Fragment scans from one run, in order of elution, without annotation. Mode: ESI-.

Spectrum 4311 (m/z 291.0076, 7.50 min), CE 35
59.0135:100 127.0009:77 141.0165:37

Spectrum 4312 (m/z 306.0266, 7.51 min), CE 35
59.0135:100 60.0169:20 127.0009:2 141.0165:46 142.0199:26

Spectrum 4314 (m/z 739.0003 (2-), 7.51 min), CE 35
59.0136:3 141.0165:20 246.9809:100 328.9838:93 352.9453:2 410.9868:82 434.9474:3 492.9899:25 574.9929:13

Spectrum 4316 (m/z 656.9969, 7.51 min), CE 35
59.0135:14 141.0165:44 164.9776:2 246.9809:100 270.9425:2 328.9839:69 352.9452:3 410.9868:55 492.9901:3

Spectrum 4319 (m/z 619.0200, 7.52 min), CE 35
59.0135:28 75.8774:2 78.9676:2 93.1264:3 112.8717:2 127.0009:56 141.0165:100 142.0197:3 159.1663:3 209.0040:11 223.0196:10 251.7426:2 272.1155:3 291.0071:21 305.0229:21 373.0092:12 375.9951:3 387.0266:4 394.3232:3 460.2784:3

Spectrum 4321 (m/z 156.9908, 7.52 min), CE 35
59.0135:100

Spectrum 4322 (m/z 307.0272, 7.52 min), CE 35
59.0135:100 60.0168:6 61.0177:14 99.0057:4 127.0008:21 141.0165:52 142.0199:7 143.0206:13 143.1073:2

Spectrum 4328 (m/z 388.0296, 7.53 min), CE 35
59.0135:72 60.0168:7 118.9687:2 127.0011:8 141.0165:100 142.0199:28 143.0210:2 223.0195:3 224.0233:2

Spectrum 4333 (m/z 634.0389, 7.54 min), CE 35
59.0134:47 62.0038:14 141.0164:100 142.0202:16 156.9673:12 187.1737:13 222.9355:21 223.0472:14 226.8306:16 246.9802:24 280.2061:16 304.9388:16 328.9833:25 387.4163:14 400.7289:13 410.9882:14

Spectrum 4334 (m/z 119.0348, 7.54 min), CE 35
59.0135:100

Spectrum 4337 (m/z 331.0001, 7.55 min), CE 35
54.0416:10 59.0135:91 61.0708:9 65.0032:11 79.9672:10 80.0145:12 81.0407:11 81.0511:11 115.0913:10 127.0008:100 141.0163:45 141.8859:12 204.9707:13

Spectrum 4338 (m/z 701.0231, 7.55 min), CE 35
59.0134:83 116.9717:65 141.0166:100 154.9642:46 165.1304:51 205.2124:49 305.1522:58 422.8589:65 433.5154:55 526.5858:57

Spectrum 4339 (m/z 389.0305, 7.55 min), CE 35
57.9309:2 59.0135:100 127.0006:9 128.9354:2 141.0165:24 149.9709:2 149.9828:2 150.0057:2 175.0154:2 176.9524:2 224.9337:4

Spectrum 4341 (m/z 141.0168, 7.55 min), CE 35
59.0135:100

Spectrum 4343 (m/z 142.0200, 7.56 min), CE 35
59.0135:100 60.0168:21

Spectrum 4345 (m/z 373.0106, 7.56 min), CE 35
59.0134:100 60.9932:27 66.0051:24 109.8854:22 111.0890:24 127.0008:82 138.8382:29 141.0165:64 249.1137:25

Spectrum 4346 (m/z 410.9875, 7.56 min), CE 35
59.0135:53 76.9106:7 128.8610:8 141.0167:67 141.0485:7 155.1815:9 246.9805:100 328.9839:21

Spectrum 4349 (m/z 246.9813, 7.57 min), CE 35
59.0135:100 78.9586:6 96.0094:4 96.9690:6 97.9341:4 125.8990:4 141.0164:28 141.9056:5 175.0758:6

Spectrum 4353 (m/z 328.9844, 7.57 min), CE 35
59.0135:100 63.0540:10 64.0672:11 67.9783:10 71.9499:11 85.8704:10 129.9232:11 141.0164:73 142.9647:10 241.8354:14 246.9813:53 282.9592:12 299.2757:13 310.0977:10

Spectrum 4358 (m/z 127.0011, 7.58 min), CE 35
59.0135:100

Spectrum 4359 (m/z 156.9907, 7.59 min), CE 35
59.0135:100

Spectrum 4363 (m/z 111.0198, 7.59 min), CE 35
62.3566:24 66.6313:22 88.3666:24 111.0195:100

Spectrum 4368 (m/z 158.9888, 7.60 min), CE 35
59.0135:100 60.0168:3 61.0178:6

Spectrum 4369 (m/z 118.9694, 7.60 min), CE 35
59.0135:100

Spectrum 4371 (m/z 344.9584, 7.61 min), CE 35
59.0135:98 141.0165:100 246.9806:19 311.2643:8

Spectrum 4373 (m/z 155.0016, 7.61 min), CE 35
59.0135:100 78.9585:2

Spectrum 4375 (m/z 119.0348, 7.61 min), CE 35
59.0135:100

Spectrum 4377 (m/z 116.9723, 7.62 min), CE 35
57.0449:11 59.0135:100 62.8934:14 99.9251:33 102.9895:12

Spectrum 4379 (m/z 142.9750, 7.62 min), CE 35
59.0135:100 60.0168:11 60.9927:2 61.0177:9 99.0060:6

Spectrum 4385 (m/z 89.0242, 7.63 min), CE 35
66.0423:46 77.7357:50 81.1673:60 89.0239:100

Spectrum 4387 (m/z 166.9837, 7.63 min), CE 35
59.0134:59 77.0981:52 106.9140:53 117.9994:51 118.0928:52 120.9604:51 126.9997:57 138.9518:68 148.9729:99 166.9834:100

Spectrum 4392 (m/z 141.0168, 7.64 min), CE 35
59.0135:100

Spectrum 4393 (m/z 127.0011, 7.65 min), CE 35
59.0135:100

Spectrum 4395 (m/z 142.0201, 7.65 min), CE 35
59.0135:100 60.0169:21

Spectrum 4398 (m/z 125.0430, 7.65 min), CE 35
50.8113:5 51.2316:5 53.0241:5 53.0347:5 59.0135:100 63.1278:5 63.3263:5 66.1954:6 75.2487:6 82.6325:5 85.6398:5 113.3513:6

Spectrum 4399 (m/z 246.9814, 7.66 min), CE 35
59.0135:100 78.9587:17 125.9864:16 141.0165:28

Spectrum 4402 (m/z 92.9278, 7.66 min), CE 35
53.4005:47 58.0287:51 59.0135:100 65.0142:64 77.1809:51

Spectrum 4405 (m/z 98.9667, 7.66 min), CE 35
50.1065:5 55.1394:5 56.5061:5 59.0135:100 60.9927:19 62.4718:6 63.2138:5 63.3504:6 69.3474:5 74.8381:6 79.6652:5 82.5407:6 90.8749:6

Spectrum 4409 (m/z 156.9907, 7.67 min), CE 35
59.0135:100

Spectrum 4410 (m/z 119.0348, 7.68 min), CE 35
59.0135:100

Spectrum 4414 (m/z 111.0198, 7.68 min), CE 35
51.5069:23 61.8452:19 69.4725:17 70.5909:18 72.6992:20 80.7204:18 111.0197:100

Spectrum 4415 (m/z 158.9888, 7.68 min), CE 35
59.0135:100 61.0176:4

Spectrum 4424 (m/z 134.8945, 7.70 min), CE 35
59.0133:23 92.0250:24 98.9754:23 107.0357:45 134.8941:100

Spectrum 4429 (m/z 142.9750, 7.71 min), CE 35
59.0135:100 60.0169:8 60.9927:2 61.0177:6 99.0061:5

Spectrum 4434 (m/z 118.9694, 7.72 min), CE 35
59.0136:100

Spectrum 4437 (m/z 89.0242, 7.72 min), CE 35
51.2858:41 51.2965:36 55.8610:35 58.9799:39 59.2475:42 72.6479:39 84.3226:44 89.0241:100

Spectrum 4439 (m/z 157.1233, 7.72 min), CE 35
59.0135:100

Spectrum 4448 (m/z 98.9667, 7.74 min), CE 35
57.9623:9 59.0135:100 60.9926:29 61.0675:8 76.0323:7 97.0671:9

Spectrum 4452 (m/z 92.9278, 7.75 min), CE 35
59.0134:67 65.0141:100 81.9990:43

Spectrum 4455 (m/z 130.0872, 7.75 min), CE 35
50.9586:81 53.3960:86 53.4007:100 53.4249:77 55.3311:74 60.5239:80 62.3369:84 66.6291:78 69.3357:73 70.7014:84 81.8287:88

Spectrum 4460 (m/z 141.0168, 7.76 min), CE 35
59.0135:100

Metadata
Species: Vibrio cholerae
Mass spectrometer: Thermo Fusion Orbitrap
Material: bacterial cells
Strain: N16961 background
Method: hilic neg
Run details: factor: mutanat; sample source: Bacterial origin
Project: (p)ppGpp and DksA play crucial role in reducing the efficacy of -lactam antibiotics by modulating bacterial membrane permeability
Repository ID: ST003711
